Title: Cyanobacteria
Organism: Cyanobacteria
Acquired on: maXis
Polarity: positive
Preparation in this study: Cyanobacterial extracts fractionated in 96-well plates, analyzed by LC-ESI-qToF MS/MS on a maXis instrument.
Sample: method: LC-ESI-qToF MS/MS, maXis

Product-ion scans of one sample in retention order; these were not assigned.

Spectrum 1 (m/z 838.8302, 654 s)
peak 107.9661 / 0.092 | peak 161.1121 / 0.090 | peak 226.9519 / 1.000 | peak 227.9629 / 0.102 | peak 295.9321 / 0.095 | peak 315.0949 / 0.118 | peak 351.0797 / 0.102 | peak 362.9283 / 0.102 | peak 405.2630 / 0.085 | peak 430.9120 / 0.680 | peak 438.5175 / 0.087 | peak 498.9125 / 0.134 | peak 566.8856 / 0.541 | peak 634.8667 / 0.124 | peak 702.8572 / 0.332 | peak 703.8661 / 0.099 | peak 747.7267 / 0.102 | peak 767.4645 / 0.111

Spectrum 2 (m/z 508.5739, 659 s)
peak 95.0877 / 0.096 | peak 132.9883 / 0.070 | peak 226.9523 / 0.103 | peak 242.2528 / 0.068 | peak 243.9471 / 0.077 | peak 256.2611 / 0.126 | peak 270.3181 / 0.077 | peak 284.3058 / 0.076 | peak 302.9870 / 0.088 | peak 306.9041 / 0.070 | peak 372.1606 / 0.073 | peak 374.8879 / 0.079 | peak 441.2939 / 0.228 | peak 442.3021 / 0.134 | peak 470.7891 / 0.074 | peak 490.5554 / 0.088 | peak 506.5854 / 0.079 | peak 508.5782 / 1.000

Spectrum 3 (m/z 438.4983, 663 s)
peak 126.0775 / 0.022 | peak 212.2298 / 0.021 | peak 214.2566 / 0.030 | peak 234.8901 / 0.022 | peak 242.2838 / 0.028 | peak 259.7700 / 0.022 | peak 295.2727 / 0.027 | peak 351.0771 / 0.028 | peak 368.9918 / 0.026 | peak 371.1749 / 0.024 | peak 372.1527 / 0.023 | peak 397.2032 / 0.022 | peak 401.2795 / 0.025 | peak 406.1143 / 0.026 | peak 406.7081 / 0.029 | peak 435.3447 / 0.083 | peak 436.9866 / 0.023 | peak 438.5039 / 1.000

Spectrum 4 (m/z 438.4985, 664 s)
peak 158.9609 / 0.013 | peak 186.2319 / 0.018 | peak 214.2514 / 0.026 | peak 242.2846 / 0.031 | peak 251.0610 / 0.017 | peak 268.1318 / 0.017 | peak 270.0320 / 0.015 | peak 315.1687 / 0.017 | peak 325.7483 / 0.014 | peak 364.7906 / 0.020 | peak 371.1583 / 0.065 | peak 373.1747 / 0.016 | peak 406.7161 / 0.023 | peak 418.3584 / 0.016 | peak 421.1558 / 0.015 | peak 435.6811 / 0.015 | peak 436.3627 / 0.015 | peak 438.5042 / 1.000

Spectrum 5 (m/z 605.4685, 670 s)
peak 184.9224 / 0.109 | peak 226.9525 / 0.144 | peak 266.9046 / 0.117 | peak 305.2082 / 0.146 | peak 320.8776 / 0.190 | peak 336.9195 / 0.169 | peak 349.2364 / 0.151 | peak 350.2334 / 0.249 | peak 473.8360 / 0.115 | peak 483.5667 / 0.123 | peak 488.7860 / 0.119 | peak 570.8615 / 0.115 | peak 597.1214 / 0.123 | peak 602.4300 / 0.153 | peak 603.4149 / 0.510 | peak 603.4562 / 0.408 | peak 603.5376 / 0.125 | peak 605.4742 / 1.000

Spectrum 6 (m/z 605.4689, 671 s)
peak 158.9898 / 0.095 | peak 226.9517 / 0.260 | peak 235.1310 / 0.098 | peak 249.0685 / 0.095 | peak 269.9630 / 0.102 | peak 277.1326 / 0.084 | peak 283.3230 / 0.091 | peak 324.3701 / 0.107 | peak 326.8914 / 0.096 | peak 336.9318 / 0.093 | peak 404.9166 / 0.096 | peak 465.5345 / 0.084 | peak 469.9510 / 0.089 | peak 472.8973 / 0.095 | peak 602.4858 / 0.093 | peak 603.4054 / 0.370 | peak 603.4539 / 0.395 | peak 605.4729 / 1.000

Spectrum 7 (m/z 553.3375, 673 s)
peak 158.9672 / 0.124 | peak 188.0997 / 0.084 | peak 298.3516 / 0.078 | peak 299.0980 / 0.084 | peak 352.8997 / 0.131 | peak 395.3524 / 0.095 | peak 441.2182 / 0.107 | peak 441.3070 / 0.100 | peak 485.4060 / 0.086 | peak 497.2784 / 1.000 | peak 497.3534 / 0.091 | peak 498.2827 / 0.395 | peak 499.2806 / 0.152 | peak 515.2893 / 0.128 | peak 538.3035 / 0.151 | peak 550.6262 / 0.286 | peak 551.3627 / 0.079 | peak 551.6264 / 0.251

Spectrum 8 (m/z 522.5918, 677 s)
peak 184.8876 / 0.054 | peak 221.1413 / 0.026 | peak 226.9474 / 0.024 | peak 270.3283 / 0.025 | peak 283.3126 / 0.028 | peak 312.9228 / 0.025 | peak 320.8648 / 0.059 | peak 370.4185 / 0.029 | peak 383.8925 / 0.030 | peak 388.8483 / 0.086 | peak 431.9328 / 0.029 | peak 441.3040 / 0.024 | peak 456.8413 / 0.030 | peak 483.3484 / 0.025 | peak 484.0779 / 0.025 | peak 519.8305 / 0.027 | peak 520.5787 / 0.113 | peak 522.5961 / 1.000

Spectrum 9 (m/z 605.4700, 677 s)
peak 122.0537 / 0.103 | peak 130.1570 / 0.107 | peak 158.9635 / 0.183 | peak 193.0921 / 0.157 | peak 226.9541 / 0.100 | peak 249.1405 / 0.120 | peak 327.8633 / 0.096 | peak 338.3393 / 0.114 | peak 349.2341 / 0.345 | peak 349.2850 / 0.100 | peak 404.9180 / 0.107 | peak 499.9086 / 0.105 | peak 570.8507 / 0.135 | peak 580.8375 / 0.100 | peak 601.4468 / 0.120 | peak 603.4222 / 0.336 | peak 603.4491 / 0.354 | peak 605.4725 / 1.000

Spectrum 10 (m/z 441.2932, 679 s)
peak 226.9474 / 0.041 | peak 238.9482 / 0.036 | peak 242.2794 / 0.044 | peak 371.1541 / 0.078 | peak 372.1740 / 0.042 | peak 437.9086 / 0.036 | peak 438.5025 / 0.894 | peak 439.5054 / 0.631 | peak 441.2966 / 1.000

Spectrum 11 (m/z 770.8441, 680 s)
peak 158.9622 / 0.378 | peak 226.9515 / 1.000 | peak 294.9380 / 0.133 | peak 362.9225 / 0.511 | peak 430.9120 / 0.501 | peak 498.8999 / 0.445 | peak 499.8993 / 0.099 | peak 566.8843 / 0.646 | peak 567.8841 / 0.155 | peak 605.4780 / 0.107 | peak 608.7452 / 0.116 | peak 633.5312 / 0.138 | peak 634.8823 / 0.356 | peak 636.8904 / 0.101 | peak 702.8632 / 0.167 | peak 767.4985 / 0.114 | peak 768.5108 / 0.131 | peak 770.8419 / 0.162

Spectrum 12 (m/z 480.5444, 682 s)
peak 160.0767 / 0.108 | peak 175.9501 / 0.066 | peak 228.9607 / 0.068 | peak 243.1387 / 0.073 | peak 253.8717 / 0.063 | peak 275.2433 / 0.071 | peak 276.0595 / 0.070 | peak 377.3376 / 0.085 | peak 399.1839 / 0.063 | peak 440.2909 / 0.070 | peak 441.3015 / 0.300 | peak 442.3119 / 0.090 | peak 445.3083 / 0.060 | peak 466.4014 / 0.091 | peak 476.5269 / 0.073 | peak 478.2481 / 0.108 | peak 478.4579 / 0.065 | peak 480.5489 / 1.000

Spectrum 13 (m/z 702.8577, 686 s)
peak 76.9465 / 0.076 | peak 158.9635 / 0.198 | peak 226.9528 / 0.683 | peak 241.1929 / 0.069 | peak 281.2983 / 0.073 | peak 287.8555 / 0.069 | peak 362.9260 / 0.339 | peak 364.9101 / 0.071 | peak 430.9118 / 1.000 | peak 494.3108 / 0.073 | peak 498.8961 / 0.366 | peak 566.8823 / 0.189 | peak 569.3771 / 0.074 | peak 634.8607 / 0.087 | peak 669.9895 / 0.070 | peak 698.9890 / 0.111 | peak 699.5338 / 0.068 | peak 699.5438 / 0.074

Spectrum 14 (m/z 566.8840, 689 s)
peak 158.9640 / 0.469 | peak 226.9525 / 0.997 | peak 227.9582 / 0.127 | peak 257.1077 / 0.082 | peak 282.3153 / 0.075 | peak 294.9406 / 0.330 | peak 329.3033 / 0.082 | peak 340.1286 / 0.079 | peak 354.8498 / 0.101 | peak 362.9244 / 1.000 | peak 362.9673 / 0.098 | peak 363.9239 / 0.105 | peak 430.9110 / 0.452 | peak 431.3626 / 0.086 | peak 498.9007 / 0.101 | peak 520.5735 / 0.110 | peak 563.4053 / 0.119 | peak 564.6063 / 0.119

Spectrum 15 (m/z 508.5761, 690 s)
peak 181.1276 / 0.101 | peak 188.9806 / 0.081 | peak 226.9545 / 0.148 | peak 226.9878 / 0.080 | peak 282.3167 / 0.075 | peak 282.8822 / 0.068 | peak 305.8216 / 0.070 | peak 315.1537 / 0.080 | peak 330.0491 / 0.073 | peak 388.8514 / 0.080 | peak 406.9665 / 0.070 | peak 441.2939 / 0.156 | peak 474.3124 / 0.070 | peak 490.5392 / 0.119 | peak 506.3804 / 0.068 | peak 506.4476 / 0.073 | peak 506.4789 / 0.075 | peak 508.5826 / 1.000

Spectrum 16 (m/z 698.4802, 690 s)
peak 158.9663 / 0.236 | peak 218.9224 / 0.098 | peak 226.9529 / 1.000 | peak 277.1835 / 0.087 | peak 278.2117 / 0.090 | peak 352.8979 / 0.090 | peak 362.8557 / 0.078 | peak 362.9300 / 0.081 | peak 364.1763 / 0.085 | peak 424.8989 / 0.078 | peak 430.9182 / 0.411 | peak 498.8930 / 0.210 | peak 566.8824 / 0.142 | peak 595.5341 / 0.078 | peak 664.4383 / 0.083 | peak 691.8554 / 0.079 | peak 696.6531 / 0.092 | peak 698.4871 / 0.238

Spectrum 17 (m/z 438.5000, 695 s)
peak 158.9597 / 0.068 | peak 185.8871 / 0.112 | peak 214.2700 / 0.060 | peak 232.1647 / 0.068 | peak 237.0025 / 0.057 | peak 242.2835 / 0.056 | peak 243.9531 / 0.072 | peak 260.1035 / 0.056 | peak 271.9944 / 0.060 | peak 284.8091 / 0.065 | peak 303.0040 / 0.057 | peak 321.8586 / 0.063 | peak 352.2713 / 0.065 | peak 362.9035 / 0.063 | peak 371.1581 / 0.060 | peak 372.1563 / 0.116 | peak 436.7658 / 0.063 | peak 438.5031 / 1.000

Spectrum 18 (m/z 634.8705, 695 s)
peak 97.0972 / 0.109 | peak 146.1209 / 0.107 | peak 158.9636 / 0.525 | peak 184.8898 / 0.109 | peak 226.9523 / 1.000 | peak 252.8760 / 0.111 | peak 269.1462 / 0.102 | peak 273.1807 / 0.102 | peak 361.8161 / 0.120 | peak 362.9293 / 0.627 | peak 364.9390 / 0.137 | peak 430.9138 / 0.440 | peak 498.9025 / 0.246 | peak 570.3597 / 0.107 | peak 631.1161 / 0.303 | peak 631.4094 / 0.183 | peak 631.4844 / 0.102 | peak 633.0900 / 0.131

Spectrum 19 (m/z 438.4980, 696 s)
peak 158.9689 / 0.044 | peak 186.2227 / 0.072 | peak 204.0851 / 0.061 | peak 208.2001 / 0.044 | peak 214.2541 / 0.044 | peak 216.9254 / 0.048 | peak 242.2860 / 0.061 | peak 250.2466 / 0.051 | peak 340.3435 / 0.042 | peak 352.2583 / 0.051 | peak 371.1469 / 0.046 | peak 436.2032 / 0.046 | peak 438.5001 / 1.000

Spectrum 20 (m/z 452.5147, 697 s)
peak 100.0832 / 0.093 | peak 135.0572 / 0.070 | peak 147.1234 / 0.070 | peak 158.9647 / 0.067 | peak 193.0923 / 0.070 | peak 226.2557 / 0.078 | peak 226.9534 / 0.128 | peak 229.2684 / 0.077 | peak 256.2657 / 0.069 | peak 262.0168 / 0.078 | peak 352.8242 / 0.123 | peak 381.2845 / 0.078 | peak 386.2597 / 0.072 | peak 410.3161 / 0.075 | peak 413.2710 / 0.083 | peak 449.3013 / 0.069 | peak 450.0510 / 0.081 | peak 452.5188 / 1.000

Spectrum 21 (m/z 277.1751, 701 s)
peak 149.0275 / 0.353 | peak 179.1253 / 0.391 | peak 219.1105 / 0.436 | peak 236.0545 / 0.399 | peak 254.0676 / 1.000 | peak 257.1849 / 0.399 | peak 263.1690 / 0.323 | peak 275.1218 / 0.233

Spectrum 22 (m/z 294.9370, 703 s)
peak 90.9758 / 0.045 | peak 142.1282 / 0.052 | peak 158.9640 / 1.000 | peak 159.9668 / 0.113 | peak 160.1327 / 0.043 | peak 160.8524 / 0.043 | peak 226.9518 / 0.468 | peak 256.2658 / 0.050 | peak 268.0533 / 0.046 | peak 293.1266 / 0.046 | peak 293.2426 / 0.045

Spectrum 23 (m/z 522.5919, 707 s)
peak 184.8913 / 0.039 | peak 216.9202 / 0.023 | peak 228.9466 / 0.032 | peak 245.0614 / 0.023 | peak 254.2845 / 0.042 | peak 272.8162 / 0.023 | peak 280.7231 / 0.026 | peak 296.3376 / 0.025 | peak 320.8620 / 0.045 | peak 322.9992 / 0.024 | peak 335.3741 / 0.025 | peak 388.8555 / 0.037 | peak 483.2696 / 0.024 | peak 484.3563 / 0.028 | peak 519.5722 / 0.049 | peak 520.4254 / 0.041 | peak 520.5806 / 0.098 | peak 522.5959 / 1.000

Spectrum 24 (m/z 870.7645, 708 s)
peak 133.8274 / 0.082 | peak 158.9632 / 0.148 | peak 226.9517 / 1.000 | peak 227.9575 / 0.154 | peak 296.8827 / 0.077 | peak 355.2480 / 0.077 | peak 362.9229 / 0.278 | peak 381.3086 / 0.077 | peak 430.9098 / 0.141 | peak 488.8071 / 0.100 | peak 496.5826 / 0.077 | peak 498.9017 / 0.148 | peak 561.3341 / 0.080 | peak 566.8908 / 0.310 | peak 632.3364 / 0.110 | peak 634.8787 / 0.161 | peak 807.9245 / 0.080 | peak 867.5784 / 0.169

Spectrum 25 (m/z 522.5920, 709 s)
peak 135.0534 / 0.019 | peak 173.1589 / 0.019 | peak 178.1363 / 0.022 | peak 217.9373 / 0.018 | peak 253.8768 / 0.021 | peak 270.2744 / 0.017 | peak 270.3129 / 0.030 | peak 318.8679 / 0.020 | peak 320.8622 / 0.022 | peak 389.8495 / 0.020 | peak 390.8522 / 0.033 | peak 430.9035 / 0.018 | peak 464.5243 / 0.030 | peak 483.4202 / 0.017 | peak 519.5652 / 0.021 | peak 520.5891 / 0.068 | peak 520.8420 / 0.042 | peak 522.5997 / 1.000

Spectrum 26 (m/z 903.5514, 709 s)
peak 158.9596 / 0.117 | peak 226.9524 / 1.000 | peak 268.8016 / 0.125 | peak 362.9290 / 0.180 | peak 430.9175 / 0.130 | peak 492.2412 / 0.109 | peak 498.9036 / 0.227 | peak 508.5735 / 0.113 | peak 520.2322 / 0.121 | peak 538.2597 / 0.107 | peak 566.8911 / 0.281 | peak 575.2611 / 0.119 | peak 606.2823 / 0.132 | peak 634.8796 / 0.435 | peak 661.2971 / 0.119 | peak 702.8598 / 0.261 | peak 770.8565 / 0.217 | peak 885.5628 / 0.111

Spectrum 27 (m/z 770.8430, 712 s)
peak 106.9511 / 0.142 | peak 158.9628 / 0.457 | peak 195.1274 / 0.122 | peak 226.9530 / 1.000 | peak 227.9533 / 0.104 | peak 294.9356 / 0.196 | peak 296.8782 / 0.090 | peak 362.9264 / 0.437 | peak 430.9140 / 0.487 | peak 431.9036 / 0.162 | peak 472.2831 / 0.098 | peak 489.3291 / 0.094 | peak 498.8977 / 0.379 | peak 566.8877 / 0.268 | peak 634.8726 / 0.242 | peak 635.8904 / 0.116 | peak 682.6992 / 0.098 | peak 729.4879 / 0.096

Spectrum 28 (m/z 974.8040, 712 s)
peak 156.9882 / 0.109 | peak 158.9618 / 0.182 | peak 226.9500 / 1.000 | peak 243.9402 / 0.107 | peak 294.9377 / 0.260 | peak 362.9286 / 0.280 | peak 430.9159 / 0.133 | peak 441.2898 / 0.217 | peak 450.2024 / 0.114 | peak 494.5836 / 0.153 | peak 498.9005 / 0.138 | peak 566.8898 / 0.116 | peak 634.8516 / 0.158 | peak 702.8664 / 0.337 | peak 703.8710 / 0.142 | peak 770.8610 / 0.223 | peak 838.8355 / 0.337 | peak 906.7950 / 0.223

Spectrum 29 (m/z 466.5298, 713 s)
peak 216.9353 / 0.022 | peak 226.9521 / 0.108 | peak 242.2838 / 0.046 | peak 265.9672 / 0.028 | peak 279.0378 / 0.022 | peak 294.9340 / 0.025 | peak 362.9292 / 0.046 | peak 381.2458 / 0.023 | peak 382.3503 / 0.029 | peak 401.3111 / 0.022 | peak 411.7205 / 0.022 | peak 463.2933 / 0.031 | peak 463.3796 / 0.028 | peak 464.5116 / 0.025 | peak 464.5247 / 0.029 | peak 464.7276 / 0.023 | peak 465.0237 / 0.023 | peak 466.5352 / 1.000

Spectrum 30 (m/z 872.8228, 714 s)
peak 158.9648 / 0.107 | peak 226.9521 / 1.000 | peak 264.9375 / 0.110 | peak 294.9360 / 0.145 | peak 362.9318 / 0.114 | peak 430.9242 / 0.448 | peak 441.3045 / 0.123 | peak 498.8964 / 0.157 | peak 566.8823 / 0.322 | peak 583.0469 / 0.112 | peak 593.2751 / 0.186 | peak 649.4123 / 0.110 | peak 702.8594 / 0.181 | peak 758.4773 / 0.114 | peak 784.2422 / 0.119 | peak 805.8255 / 0.121 | peak 828.7558 / 0.128 | peak 870.7997 / 0.110

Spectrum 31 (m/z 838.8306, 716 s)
peak 158.9631 / 0.237 | peak 226.9512 / 1.000 | peak 227.9538 / 0.087 | peak 294.9348 / 0.158 | peak 316.9387 / 0.057 | peak 320.8724 / 0.059 | peak 362.9295 / 0.098 | peak 430.9134 / 0.182 | peak 431.9162 / 0.082 | peak 477.3531 / 0.062 | peak 498.8955 / 0.062 | peak 566.8829 / 0.233 | peak 634.8721 / 0.075 | peak 702.8628 / 0.174 | peak 770.8525 / 0.063 | peak 771.8493 / 0.074 | peak 786.9076 / 0.065 | peak 838.8199 / 0.060

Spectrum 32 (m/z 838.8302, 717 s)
peak 151.1380 / 0.081 | peak 158.9625 / 0.160 | peak 217.1102 / 0.095 | peak 226.9510 / 1.000 | peak 294.9271 / 0.084 | peak 362.9255 / 0.279 | peak 430.9132 / 0.563 | peak 431.9182 / 0.101 | peak 498.8948 / 0.192 | peak 566.8842 / 0.779 | peak 634.8774 / 0.259 | peak 634.9370 / 0.111 | peak 702.8608 / 0.443 | peak 703.8702 / 0.092 | peak 770.8472 / 0.167 | peak 796.9364 / 0.085 | peak 835.6006 / 0.099 | peak 836.5626 / 0.105

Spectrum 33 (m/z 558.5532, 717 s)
peak 99.0798 / 0.077 | peak 199.0891 / 0.068 | peak 216.9256 / 0.077 | peak 226.9504 / 0.092 | peak 270.2809 / 0.069 | peak 284.8145 / 0.096 | peak 296.3357 / 0.088 | peak 388.9421 / 0.064 | peak 389.4054 / 0.084 | peak 390.8718 / 0.071 | peak 421.0065 / 0.063 | peak 423.2719 / 0.072 | peak 505.9952 / 0.076 | peak 519.3638 / 0.063 | peak 556.3806 / 0.068 | peak 556.4707 / 0.072 | peak 556.5305 / 0.068 | peak 558.5573 / 1.000

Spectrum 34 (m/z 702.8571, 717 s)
peak 137.8605 / 0.096 | peak 158.9631 / 0.672 | peak 159.9726 / 0.123 | peak 226.9505 / 0.967 | peak 227.9764 / 0.109 | peak 260.1665 / 0.102 | peak 281.1383 / 0.104 | peak 344.2285 / 0.098 | peak 362.9238 / 0.404 | peak 366.9091 / 0.123 | peak 430.9117 / 1.000 | peak 431.9189 / 0.143 | peak 432.9205 / 0.158 | peak 442.8075 / 0.096 | peak 498.9028 / 0.223 | peak 566.8853 / 0.602 | peak 634.8682 / 0.146 | peak 700.5165 / 0.115

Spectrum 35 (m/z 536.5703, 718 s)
peak 102.1040 / 0.082 | peak 226.9574 / 0.121 | peak 284.2959 / 0.140 | peak 284.3444 / 0.068 | peak 285.2975 / 0.108 | peak 335.1824 / 0.062 | peak 364.3212 / 0.069 | peak 406.2886 / 0.057 | peak 441.2957 / 0.055 | peak 471.3176 / 0.055 | peak 494.3490 / 0.056 | peak 504.8050 / 0.055 | peak 504.9570 / 0.071 | peak 533.3159 / 0.055 | peak 533.3961 / 0.055 | peak 533.8350 / 0.061 | peak 534.5634 / 0.061 | peak 536.5736 / 1.000

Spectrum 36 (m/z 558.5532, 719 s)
peak 158.9688 / 0.061 | peak 216.9265 / 0.061 | peak 226.9480 / 0.112 | peak 293.1627 / 0.067 | peak 301.2154 / 0.068 | peak 335.2314 / 0.064 | peak 373.3322 / 0.070 | peak 415.4524 / 0.076 | peak 425.3238 / 0.076 | peak 430.8998 / 0.068 | peak 518.3665 / 0.073 | peak 538.5800 / 0.082 | peak 543.7750 / 0.084 | peak 555.4345 / 0.064 | peak 555.8810 / 0.070 | peak 556.4255 / 0.165 | peak 556.5617 / 0.070 | peak 558.5574 / 1.000

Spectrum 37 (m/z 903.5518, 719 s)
peak 158.9647 / 0.181 | peak 226.9089 / 0.108 | peak 226.9504 / 1.000 | peak 227.9547 / 0.215 | peak 294.9387 / 0.119 | peak 362.9231 / 0.328 | peak 430.9158 / 0.166 | peak 492.2542 / 0.115 | peak 565.2538 / 0.123 | peak 566.8972 / 0.172 | peak 634.8693 / 0.164 | peak 635.2767 / 0.128 | peak 702.8564 / 0.143 | peak 770.8516 / 0.158 | peak 799.3186 / 0.111 | peak 823.7783 / 0.119 | peak 838.8369 / 0.108 | peak 903.5618 / 0.279

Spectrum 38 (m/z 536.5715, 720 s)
peak 102.0907 / 0.049 | peak 158.8524 / 0.056 | peak 159.9682 / 0.043 | peak 184.8932 / 0.047 | peak 226.9367 / 0.051 | peak 226.9577 / 0.045 | peak 268.3054 / 0.067 | peak 282.3233 / 0.080 | peak 284.2930 / 0.172 | peak 340.3558 / 0.061 | peak 469.1032 / 0.044 | peak 492.5466 / 0.048 | peak 493.0327 / 0.054 | peak 495.3764 / 0.089 | peak 533.3399 / 0.047 | peak 534.1358 / 0.056 | peak 534.3823 / 0.063 | peak 536.5795 / 1.000

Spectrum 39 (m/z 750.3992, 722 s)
peak 146.1230 / 0.054 | peak 175.9528 / 0.062 | peak 184.8894 / 0.056 | peak 270.9707 / 0.059 | peak 333.2440 / 0.066 | peak 420.4565 / 0.056 | peak 421.2200 / 0.056 | peak 494.5735 / 0.090 | peak 499.9394 / 0.063 | peak 702.8412 / 0.056 | peak 709.3764 / 1.000 | peak 710.3779 / 0.372 | peak 711.3763 / 0.532 | peak 712.3706 / 0.279 | peak 713.3909 / 0.063 | peak 746.8334 / 0.121 | peak 747.8436 / 0.124 | peak 748.4840 / 0.078

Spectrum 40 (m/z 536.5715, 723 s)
peak 144.9340 / 0.035 | peak 159.9667 / 0.036 | peak 168.9504 / 0.036 | peak 184.8860 / 0.035 | peak 198.9935 / 0.035 | peak 226.2455 / 0.042 | peak 226.9501 / 0.038 | peak 254.2769 / 0.035 | peak 265.9607 / 0.035 | peak 266.2789 / 0.041 | peak 270.3312 / 0.038 | peak 284.2936 / 0.084 | peak 340.3507 / 0.034 | peak 492.5521 / 0.039 | peak 517.4349 / 0.035 | peak 533.3242 / 0.043 | peak 533.8203 / 0.038 | peak 536.5745 / 1.000

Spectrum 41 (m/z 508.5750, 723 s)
peak 158.9658 / 0.114 | peak 171.0055 / 0.114 | peak 186.8941 / 0.094 | peak 240.2664 / 0.094 | peak 254.2801 / 0.104 | peak 336.0061 / 0.082 | peak 362.9413 / 0.100 | peak 371.1571 / 0.120 | peak 440.1474 / 0.094 | peak 449.3522 / 0.102 | peak 467.4062 / 0.090 | peak 469.3187 / 0.084 | peak 470.3584 / 0.100 | peak 491.3634 / 0.098 | peak 506.3395 / 0.084 | peak 506.4635 / 0.092 | peak 506.5624 / 0.102 | peak 508.5774 / 1.000

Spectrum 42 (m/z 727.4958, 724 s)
peak 158.9588 / 0.050 | peak 226.9476 / 0.072 | peak 242.9269 / 0.046 | peak 251.1162 / 0.044 | peak 362.9264 / 0.056 | peak 388.8521 / 0.048 | peak 430.9184 / 0.082 | peak 497.3908 / 0.052 | peak 502.8854 / 0.051 | peak 570.8767 / 0.046 | peak 595.3630 / 0.045 | peak 660.7992 / 0.077 | peak 685.4282 / 1.000 | peak 686.4323 / 0.450 | peak 686.5554 / 0.044 | peak 687.4473 / 0.078 | peak 688.4473 / 0.069 | peak 725.3517 / 0.048

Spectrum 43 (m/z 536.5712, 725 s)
peak 103.0979 / 0.047 | peak 226.9520 / 0.057 | peak 230.9248 / 0.034 | peak 262.8701 / 0.039 | peak 263.1413 / 0.042 | peak 270.3074 / 0.047 | peak 275.1798 / 0.032 | peak 284.2893 / 0.143 | peak 285.2947 / 0.055 | peak 308.9978 / 0.036 | peak 312.3164 / 0.033 | peak 341.3725 / 0.036 | peak 359.2860 / 0.034 | peak 362.9169 / 0.034 | peak 438.4958 / 0.037 | peak 533.3279 / 0.034 | peak 533.8120 / 0.038 | peak 536.5746 / 1.000

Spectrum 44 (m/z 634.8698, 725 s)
peak 90.9753 / 0.109 | peak 158.9619 / 0.854 | peak 226.9500 / 1.000 | peak 228.9467 / 0.109 | peak 293.9490 / 0.167 | peak 349.2332 / 0.127 | peak 362.9257 / 0.914 | peak 364.9317 / 0.133 | peak 366.9052 / 0.109 | peak 430.9125 / 0.642 | peak 495.5818 / 0.142 | peak 498.8975 / 0.158 | peak 549.4121 / 0.116 | peak 566.8925 / 0.116 | peak 610.7005 / 0.124 | peak 632.4510 / 0.176 | peak 632.5661 / 0.135 | peak 634.8702 / 0.144

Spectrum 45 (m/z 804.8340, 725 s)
peak 146.1179 / 1.000 | peak 147.1218 / 0.066 | peak 158.9623 / 0.067 | peak 226.9497 / 0.586 | peak 228.9541 / 0.116 | peak 264.1237 / 0.067 | peak 329.1933 / 0.070 | peak 430.9232 / 0.270 | peak 433.3719 / 0.072 | peak 472.9480 / 0.067 | peak 476.3823 / 0.063 | peak 494.5544 / 0.072 | peak 498.8901 / 0.323 | peak 500.9195 / 0.069 | peak 530.8362 / 0.073 | peak 551.5555 / 0.081 | peak 592.8264 / 0.064 | peak 713.4904 / 0.069

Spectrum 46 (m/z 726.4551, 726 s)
peak 685.4335 / 1.000 | peak 686.4366 / 0.580 | peak 687.4402 / 0.121

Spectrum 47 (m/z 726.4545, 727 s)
peak 685.4371 / 1.000 | peak 686.4390 / 0.495 | peak 687.4414 / 0.128

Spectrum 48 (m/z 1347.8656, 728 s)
peak 226.9565 / 0.065 | peak 685.4358 / 1.000 | peak 686.4375 / 0.323 | peak 687.4477 / 0.071 | peak 688.4500 / 0.046 | peak 726.4628 / 0.045 | peak 1347.8724 / 0.177

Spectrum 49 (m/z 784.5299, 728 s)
peak 107.0771 / 0.125 | peak 118.1244 / 0.204 | peak 122.0966 / 1.000 | peak 123.0914 / 0.417 | peak 124.0895 / 0.188 | peak 124.1165 / 0.099 | peak 226.9526 / 0.347 | peak 341.0650 / 0.099 | peak 362.9268 / 0.105 | peak 442.8817 / 0.109 | peak 455.7647 / 0.103 | peak 495.2696 / 0.222 | peak 515.8870 / 0.137 | peak 685.4329 / 0.526 | peak 686.4443 / 0.264 | peak 687.4397 / 0.125 | peak 770.8827 / 0.107 | peak 782.5336 / 0.113

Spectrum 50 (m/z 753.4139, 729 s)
peak 226.9540 / 0.155 | peak 663.4452 / 0.044 | peak 685.4343 / 0.852 | peak 686.4433 / 0.424 | peak 687.4401 / 0.148 | peak 688.4290 / 0.040 | peak 693.3479 / 0.079 | peak 694.3467 / 0.043 | peak 695.3562 / 0.056 | peak 709.3796 / 1.000 | peak 710.3832 / 0.672 | peak 711.3806 / 0.881 | peak 712.3815 / 0.417 | peak 713.3846 / 0.129 | peak 726.4577 / 0.042 | peak 750.3977 / 0.094 | peak 750.5070 / 0.049 | peak 753.4194 / 0.163

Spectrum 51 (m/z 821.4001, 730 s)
peak 158.9669 / 0.136 | peak 161.1046 / 0.266 | peak 163.1234 / 0.188 | peak 164.1341 / 0.123 | peak 191.9349 / 0.116 | peak 226.9530 / 0.268 | peak 362.9245 / 0.174 | peak 457.3250 / 0.079 | peak 521.3969 / 0.083 | peak 522.6065 / 0.079 | peak 624.8653 / 0.086 | peak 685.4346 / 1.000 | peak 685.5094 / 0.088 | peak 686.4393 / 0.419 | peak 687.4352 / 0.113 | peak 727.3820 / 0.088 | peak 727.4808 / 0.148 | peak 737.7844 / 0.088

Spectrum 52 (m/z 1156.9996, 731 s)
peak 158.9619 / 0.094 | peak 226.9510 / 0.376 | peak 362.9312 / 0.090 | peak 420.9055 / 0.073 | peak 445.3504 / 0.080 | peak 472.1229 / 0.085 | peak 489.8839 / 0.107 | peak 490.3951 / 0.123 | peak 491.5241 / 0.067 | peak 494.5647 / 1.000 | peak 495.5699 / 0.484 | peak 498.8955 / 0.197 | peak 685.4394 / 0.118 | peak 686.4204 / 0.123 | peak 702.3716 / 0.075 | peak 774.1624 / 0.073 | peak 952.5500 / 0.071 | peak 1157.0094 / 0.116

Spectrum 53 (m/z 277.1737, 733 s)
peak 152.9919 / 1.000 | peak 169.9749 / 0.667 | peak 221.1151 / 0.507 | peak 234.9694 / 0.536 | peak 239.1524 / 0.942 | peak 254.0604 / 0.652 | peak 255.0471 / 0.652 | peak 275.1081 / 0.696

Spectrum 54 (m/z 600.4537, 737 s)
peak 114.0554 / 0.097 | peak 146.1157 / 0.092 | peak 158.9641 / 0.454 | peak 180.1809 / 0.095 | peak 226.9528 / 0.867 | peak 294.9416 / 0.114 | peak 298.9254 / 0.095 | peak 351.3372 / 0.090 | peak 362.9213 / 0.519 | peak 372.2556 / 0.129 | peak 373.2537 / 0.136 | peak 430.9190 / 0.197 | peak 498.8979 / 0.151 | peak 558.5553 / 0.094 | peak 573.4399 / 0.092 | peak 597.3795 / 0.146 | peak 597.6277 / 0.148 | peak 600.4595 / 1.000

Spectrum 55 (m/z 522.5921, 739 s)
peak 135.0567 / 0.020 | peak 184.8836 / 0.019 | peak 226.9514 / 0.033 | peak 238.2472 / 0.017 | peak 254.2837 / 0.034 | peak 268.3033 / 0.048 | peak 270.3176 / 0.047 | peak 282.3278 / 0.018 | peak 320.8659 / 0.052 | peak 385.8772 / 0.017 | peak 388.8500 / 0.026 | peak 430.9131 / 0.023 | peak 436.4914 / 0.024 | peak 485.3737 / 0.024 | peak 519.8246 / 0.018 | peak 520.5405 / 0.041 | peak 520.5824 / 0.083 | peak 522.5964 / 1.000

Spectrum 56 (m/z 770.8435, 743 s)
peak 108.0793 / 0.078 | peak 110.0881 / 0.074 | peak 146.1173 / 0.071 | peak 158.9647 / 0.438 | peak 226.9508 / 1.000 | peak 235.1371 / 0.062 | peak 252.8708 / 0.072 | peak 294.9425 / 0.163 | peak 296.3333 / 0.066 | peak 297.9974 / 0.061 | peak 362.9250 / 0.285 | peak 364.9534 / 0.058 | peak 430.9139 / 0.269 | peak 498.8979 / 0.385 | peak 499.9158 / 0.061 | peak 566.8872 / 0.244 | peak 634.8678 / 0.178 | peak 702.8706 / 0.126

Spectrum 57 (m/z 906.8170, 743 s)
peak 158.9650 / 0.222 | peak 226.9507 / 1.000 | peak 228.9580 / 0.093 | peak 294.9372 / 0.144 | peak 362.9236 / 0.259 | peak 430.9135 / 0.170 | peak 494.5650 / 0.109 | peak 498.9039 / 0.122 | peak 499.9007 / 0.151 | peak 509.0101 / 0.087 | peak 547.2515 / 0.105 | peak 566.8987 / 0.153 | peak 634.8685 / 0.113 | peak 661.3004 / 0.142 | peak 702.8633 / 0.198 | peak 770.8499 / 0.307 | peak 838.8489 / 0.147 | peak 903.5566 / 0.199

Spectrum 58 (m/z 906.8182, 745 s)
peak 226.9522 / 1.000 | peak 227.9515 / 0.143 | peak 294.9422 / 0.173 | peak 362.9266 / 0.364 | peak 430.9110 / 0.300 | peak 431.9165 / 0.141 | peak 441.2986 / 0.105 | peak 498.9019 / 0.232 | peak 516.2475 / 0.136 | peak 566.8916 / 0.102 | peak 607.2354 / 0.105 | peak 634.8715 / 0.305 | peak 663.2904 / 0.104 | peak 702.8639 / 0.168 | peak 770.8432 / 0.250 | peak 771.8628 / 0.109 | peak 903.5704 / 0.143 | peak 904.5782 / 0.109

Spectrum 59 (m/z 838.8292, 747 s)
peak 126.9700 / 0.053 | peak 158.9630 / 0.153 | peak 226.9503 / 1.000 | peak 227.9491 / 0.054 | peak 228.9569 / 0.048 | peak 229.0834 / 0.053 | peak 294.9344 / 0.109 | peak 362.9243 / 0.132 | peak 430.9162 / 0.166 | peak 431.9193 / 0.071 | peak 498.8958 / 0.094 | peak 566.4910 / 0.048 | peak 566.8857 / 0.257 | peak 567.8865 / 0.093 | peak 634.8715 / 0.143 | peak 702.8623 / 0.237 | peak 770.8519 / 0.092 | peak 775.3560 / 0.052

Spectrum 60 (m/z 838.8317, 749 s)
peak 158.9667 / 0.270 | peak 209.0000 / 0.069 | peak 226.9519 / 1.000 | peak 227.9498 / 0.065 | peak 228.9639 / 0.088 | peak 294.9378 / 0.083 | peak 336.9239 / 0.072 | peak 362.9261 / 0.285 | peak 430.9146 / 0.178 | peak 498.8947 / 0.102 | peak 550.5015 / 0.072 | peak 566.8887 / 0.259 | peak 567.9075 / 0.112 | peak 634.8687 / 0.276 | peak 702.8590 / 0.182 | peak 703.8737 / 0.186 | peak 703.9161 / 0.073 | peak 770.8501 / 0.153

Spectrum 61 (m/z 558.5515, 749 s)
peak 158.9699 / 0.073 | peak 216.9211 / 0.142 | peak 226.9560 / 0.133 | peak 235.1306 / 0.074 | peak 270.9348 / 0.079 | peak 347.1234 / 0.082 | peak 393.3087 / 0.082 | peak 410.8440 / 0.073 | peak 420.8941 / 0.122 | peak 427.1230 / 0.064 | peak 427.2341 / 0.064 | peak 502.8945 / 0.074 | peak 555.4458 / 0.079 | peak 555.5280 / 0.089 | peak 555.8521 / 0.069 | peak 556.3405 / 0.064 | peak 556.5318 / 0.076 | peak 558.5596 / 1.000

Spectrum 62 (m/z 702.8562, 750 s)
peak 82.9955 / 0.065 | peak 158.9648 / 0.194 | peak 159.9747 / 0.072 | peak 187.0362 / 0.073 | peak 226.8321 / 0.061 | peak 226.9509 / 1.000 | peak 294.9333 / 0.070 | peak 301.2112 / 0.078 | peak 362.9251 / 0.408 | peak 366.9041 / 0.062 | peak 430.9126 / 0.903 | peak 431.9177 / 0.128 | peak 434.3513 / 0.060 | peak 494.5689 / 0.066 | peak 498.8956 / 0.260 | peak 566.8918 / 0.100 | peak 627.8089 / 0.077 | peak 699.6399 / 0.060

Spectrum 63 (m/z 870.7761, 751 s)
peak 158.9633 / 0.242 | peak 207.0907 / 0.091 | peak 226.9512 / 1.000 | peak 229.1234 / 0.089 | peak 329.2447 / 0.118 | peak 362.9309 / 0.434 | peak 363.9384 / 0.162 | peak 364.9415 / 0.151 | peak 422.8859 / 0.113 | peak 430.9156 / 0.178 | peak 431.8972 / 0.097 | peak 558.8541 / 0.098 | peak 566.8803 / 0.158 | peak 692.7777 / 0.086 | peak 770.8539 / 0.182 | peak 824.7820 / 0.089 | peak 867.6767 / 0.097 | peak 868.6962 / 0.100
